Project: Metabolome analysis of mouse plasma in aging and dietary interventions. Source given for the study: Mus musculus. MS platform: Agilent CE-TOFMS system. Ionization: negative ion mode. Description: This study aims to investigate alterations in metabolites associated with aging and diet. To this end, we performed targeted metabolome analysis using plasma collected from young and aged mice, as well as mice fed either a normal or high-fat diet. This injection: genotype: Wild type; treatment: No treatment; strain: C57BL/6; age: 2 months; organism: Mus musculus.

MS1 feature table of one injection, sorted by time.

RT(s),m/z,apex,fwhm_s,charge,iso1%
75,123.994,2.4e3,9,-,-
75,61.255,2.1e3,6,-,-
75,120.174,7.6e3,8,-,-
75,121.389,2.0e3,5,-,-
76,60.284,5.5e3,6,-,-
76,61.410,1.9e3,5,-,-
77,58.457,1.5e3,5,-,-
77,122.042,3.1e3,6,-,-
79,144.992,2.7e3,5,-,-
79,121.588,1.6e3,9,-,-
80,119.531,1.7e4,6,-,-
80,92.292,3.5e3,5,-,-
80,61.538,1.7e3,6,-,-
80,118.858,1.6e3,7,-,-
81,60.090,1.0e4,15,-,-
81,122.037,2.8e3,8,-,-
81,92.393,2.7e3,8,-,-
81,121.517,1.8e3,5,-,-
81,118.553,1.8e3,7,-,-
81,60.221,6.2e3,6,-,-
81,61.109,2.9e3,5,-,-
81,61.337,1.9e3,5,-,-
82,58.657,4.0e3,5,-,-
82,61.091,3.3e3,28,-,-
83,92.214,4.2e3,9,-,-
83,60.910,2.6e3,12,-,-
83,61.492,1.9e3,6,-,-
83,118.744,1.8e3,13,-,-
83,92.561,1.7e3,7,-,-
83,96.970,1.5e3,7,-,-
83,58.857,4.2e3,8,-,-
83,120.557,3.6e3,6,-,-
83,92.337,3.1e3,5,-,-
83,121.164,2.4e3,3,-,-
84,118.782,1.6e3,9,-,-
84,118.896,1.6e3,3,-,-
85,118.928,1.8e3,5,-,-
85,118.262,2.0e3,5,-,-
86,119.976,6.7e3,4,-,-
86,123.990,2.4e3,21,-,-
86,137.044,1.8e3,7,-,-
86,155.000,1.6e3,15,-,-
86,61.629,1.6e3,5,-,-
87,60.122,8.7e3,17,-,-
87,118.446,2.0e3,5,-,-
87,94.992,1.5e3,14,-,-
87,60.167,7.0e3,33,-,-
87,60.366,4.9e3,5,-,-
87,106.019,2.2e3,8,-,-
87,61.483,1.8e3,9,-,-
88,121.793,1.6e3,6,-,-
89,60.149,7.3e3,14,-,-
89,119.880,7.8e3,8,-,-
90,58.942,4.5e3,7,-,-
90,137.049,2.2e3,32,-,-
91,58.608,3.5e3,7,-,-
91,123.994,2.1e3,9,-,-
92,58.968,4.3e3,18,-,-
92,121.613,1.6e3,5,-,-
93,61.091,3.2e3,7,-,-
93,106.022,2.2e3,128,-,-
93,394.979,1.6e3,58,-,-
93,61.812,1.5e3,7,-,-
95,144.997,2.7e3,13,-,-
95,92.544,1.6e3,7,-,-
96,92.134,1.1e4,18,-,-
96,118.452,1.8e3,5,-,-
96,96.975,1.5e3,20,-,-
97,60.610,3.6e3,4,-,-
97,120.704,3.1e3,5,-,-
97,59.984,1.5e4,10,-,-
97,60.190,6.8e3,6,-,-
97,61.693,1.6e3,14,-,-
98,58.848,4.4e3,4,-,-
98,118.503,1.8e3,5,-,-
98,61.601,1.6e3,8,-,-
100,60.257,5.8e3,12,-,-
100,92.292,3.4e3,8,-,-
100,118.693,1.8e3,5,-,-
101,118.928,1.8e3,9,-,-
102,121.331,2.0e3,5,-,-
103,120.525,3.8e3,7,-,-
103,60.628,3.5e3,7,-,-
103,59.980,1.5e4,8,-,-
103,61.519,1.8e3,9,-,-
104,60.185,6.7e3,8,-,-
104,92.192,4.8e3,72,-,-
104,60.597,3.6e3,5,-,-
104,92.393,2.6e3,5,-,-
104,121.190,2.4e3,3,-,-
104,96.970,1.5e3,21,-,-
105,60.511,4.0e3,5,-,-
105,123.994,2.0e3,5,-,-
106,60.755,3.0e3,7,-,-
107,60.696,3.3e3,3,-,-
107,92.438,2.3e3,5,-,-
108,58.817,4.2e3,7,-,-
108,61.656,1.5e3,4,-,-
109,119.562,1.6e4,7,-,-
109,121.138,2.8e3,7,-,-
109,120.985,2.3e3,9,-,-
109,118.922,1.9e3,9,-,-
109,92.449,2.4e3,10,-,-
111,119.938,7.2e3,8,-,-
111,60.339,4.9e3,5,-,-
111,61.273,2.2e3,10,-,-
111,59.892,8.0e3,6,-,-
111,120.844,2.7e3,8,-,-
112,120.244,5.8e3,4,-,-
112,152.061,2.4e3,9,-,-
112,123.991,2.1e3,10,-,-
112,118.592,1.8e3,5,-,-
113,60.185,6.7e3,9,-,-
113,58.942,4.6e3,5,-,-
113,144.992,3.0e3,36,-,-
113,155.005,1.9e3,34,-,-
113,59.942,7.6e3,7,-,-
113,60.637,3.4e3,10,-,-
113,77.022,2.2e3,5,-,-
113,682.022,1.6e3,59,-,-
114,120.755,3.1e3,5,-,-
114,94.993,1.6e3,11,-,-
115,60.090,1.0e4,15,-,-
115,91.035,2.1e3,31,-,-
115,92.342,2.9e3,5,-,-
115,118.586,1.8e3,6,-,-
116,59.984,1.5e4,14,-,-
116,120.174,7.5e3,9,-,-
116,152.065,2.8e3,35,-,-
116,121.164,2.6e3,6,-,-
116,60.900,2.5e3,7,-,-
117,119.957,6.8e3,5,-,-
117,120.269,5.6e3,6,-,-
118,60.493,3.9e3,6,-,-
119,121.632,1.6e3,5,-,-
119,92.315,3.2e3,12,-,-
119,121.286,2.2e3,7,-,-
119,118.851,1.7e3,7,-,-
120,59.847,9.1e3,5,-,-
120,121.241,2.2e3,3,-,-
120,94.990,1.6e3,5,-,-
121,119.938,6.7e3,8,-,-
121,92.215,4.1e3,3,-,-
121,58.920,4.1e3,6,-,-
122,92.360,2.6e3,7,-,-
122,118.966,1.6e3,4,-,-
124,119.900,7.3e3,6,-,-
124,61.110,2.9e3,9,-,-
125,119.651,1.3e4,7,-,-
125,61.091,3.2e3,27,-,-
125,121.780,1.5e3,9,-,-
125,120.992,2.5e3,5,-,-
125,118.668,1.8e3,6,-,-
126,92.164,5.3e3,11,-,-
126,121.171,2.5e3,4,-,-
127,60.131,8.5e3,10,-,-
127,119.989,6.3e3,10,-,-
127,58.973,4.4e3,6,-,-
127,123.991,2.4e3,9,-,-
127,137.049,2.2e3,7,-,-
127,121.363,2.0e3,5,-,-
127,61.606,1.7e3,5,-,-
128,92.215,4.1e3,7,-,-
128,118.465,1.9e3,7,-,-
129,123.995,1.9e3,5,-,-
129,118.985,1.7e3,12,-,-
129,120.973,2.4e3,7,-,-
130,94.989,1.5e3,7,-,-
131,60.783,2.8e3,6,-,-
131,118.541,1.8e3,7,-,-
131,118.580,1.7e3,5,-,-
131,118.276,2.1e3,5,-,-
132,144.997,2.5e3,6,-,-
133,117.986,1.7e3,5,-,-
133,121.723,1.5e3,5,-,-
133,120.175,7.6e3,5,-,-
133,120.410,4.6e3,8,-,-
133,61.146,2.3e3,7,-,-
133,121.485,1.8e3,5,-,-
134,60.914,2.6e3,4,-,-
134,86.003,1.5e3,19,-,-
135,119.938,7.0e3,7,-,-
135,60.746,3.0e3,5,-,-
135,59.980,1.4e4,11,-,-
135,137.045,2.2e3,69,-,-
135,121.511,1.7e3,5,-,-
135,118.960,1.7e3,6,-,-
136,92.143,1.0e4,7,-,-
136,60.185,6.4e3,17,-,-
136,60.411,4.4e3,9,-,-
136,61.091,3.1e3,30,-,-
136,118.548,1.9e3,7,-,-
136,121.639,1.6e3,7,-,-
137,59.984,1.4e4,13,-,-
138,59.695,1.2e4,6,-,-
138,61.110,2.7e3,9,-,-
138,94.993,1.7e3,5,-,-
139,120.244,5.6e3,9,-,-
139,120.730,2.9e3,5,-,-
139,123.990,2.2e3,36,-,-
